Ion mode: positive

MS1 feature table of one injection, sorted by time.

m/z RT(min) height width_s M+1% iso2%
580.035 4.13 4.8e3 1 - -
578.871 4.13 4.4e3 2 74 -
580.358 4.13 4.4e3 1 129 -
684.215 4.13 4.4e3 2 - -
691.236 4.13 4.2e3 2 - -
691.829 4.13 3.4e3 2 - -
690.836 4.13 3.1e3 1 - -
580.854 4.13 2.9e3 1 - -
587.198 4.13 8.5e3 2 - -
587.858 4.13 6.4e3 2 61 -
588.021 4.13 5.5e3 2 - -
691.033 4.13 5.4e3 2 - -
699.838 4.13 5.3e3 2 - -
586.203 4.13 5.3e3 2 86 -
299.110 4.13 5.1e3 3 - -
700.829 4.13 5.0e3 2 - -
586.866 4.13 4.6e3 2 - -
788.615 4.13 4.5e3 13 - -
701.029 4.13 4.5e3 2 - -
700.041 4.13 4.1e3 2 - -
693.015 4.13 3.8e3 2 - -
586.041 4.13 3.6e3 2 - -
587.542 4.13 3.5e3 1 - -
588.690 4.13 3.4e3 2 - -
702.026 4.13 3.4e3 2 - -
587.035 4.14 7.8e3 2 77 -
594.201 4.14 6.5e3 2 95 -
593.546 4.14 6.4e3 2 - -
593.714 4.14 5.6e3 2 - -
709.636 4.14 4.7e3 2 - -
783.569 4.14 3.9e3 4 - -
708.848 4.14 3.9e3 2 - -
885.004 4.14 3.7e3 3 - -
584.191 4.14 3.5e3 2 - -
601.707 4.14 7.6e3 2 63 -
594.375 4.14 7.2e3 2 - -
595.195 4.14 6.0e3 2 64 -
601.050 4.14 5.8e3 2 - -
718.643 4.14 4.9e3 1 - -
595.032 4.14 4.7e3 2 114 -
600.878 4.14 4.6e3 2 75 -
718.247 4.14 4.4e3 3 - -
717.654 4.14 4.1e3 2 - -
709.836 4.14 4.0e3 2 - -
717.451 4.14 3.7e3 2 - -
990.236 4.14 3.5e3 1 - -
833.465 4.14 3.0e3 2 - -
600.715 4.14 2.8e3 2 - -
609.049 4.15 7.5e3 3 57 -
608.221 4.15 5.3e3 2 63 -
602.536 4.15 5.0e3 2 - -
990.120 4.15 4.7e3 3 - -
601.539 4.15 4.6e3 2 138 -
609.708 4.15 3.8e3 2 111 -
727.243 4.15 3.3e3 2 - -
608.053 4.15 2.8e3 2 143 -
782.563 4.15 7.8e3 6 - -
990.935 4.15 6.7e3 4 - -
616.551 4.15 6.2e3 2 54 -
934.058 4.15 5.9e3 4 - -
608.879 4.15 5.1e3 2 127 -
609.874 4.15 4.5e3 2 77 -
727.447 4.15 4.0e3 2 - -
934.946 4.15 4.0e3 3 - -
617.377 4.15 3.8e3 2 - -
606.203 4.15 3.0e3 2 - -
605.555 4.15 2.8e3 3 - -
623.722 4.16 6.2e3 2 - -
615.560 4.16 5.3e3 2 - -
615.721 4.16 4.8e3 2 90 -
617.206 4.16 4.7e3 2 - -
624.714 4.16 4.6e3 2 - -
991.232 4.16 4.5e3 3 - -
810.595 4.16 4.3e3 8 51 -
808.575 4.16 3.9e3 10 - -
624.546 4.16 3.8e3 2 - -
735.058 4.16 3.0e3 1 - -
623.228 4.16 3.0e3 2 153 -
623.882 4.16 5.5e3 2 59 -
623.064 4.16 4.1e3 2 111 -
630.892 4.16 3.3e3 2 162 -
638.397 4.17 4.5e3 2 82 -
992.111 4.17 4.4e3 3 - -
630.234 4.17 3.5e3 2 114 -
630.399 4.17 3.2e3 2 - -
632.048 4.17 3.1e3 2 - -
631.064 4.17 5.3e3 3 - -
375.233 4.17 3.5e3 2 - -
639.224 4.17 3.4e3 2 - -
645.734 4.17 3.4e3 2 - -
638.231 4.17 3.0e3 2 144 -
653.239 4.18 2.9e3 2 - -
645.074 4.18 2.8e3 2 - -
856.633 4.18 2.8e3 3 - -
213.146 4.20 3.7e3 2 - -
126.994 4.20 3.6e3 7 - -
487.154 4.21 3.4e3 2 - -
231.910 4.22 4.4e3 3 - -
237.002 4.22 3.7e3 3 - -
357.137 4.22 3.6e3 3 - -
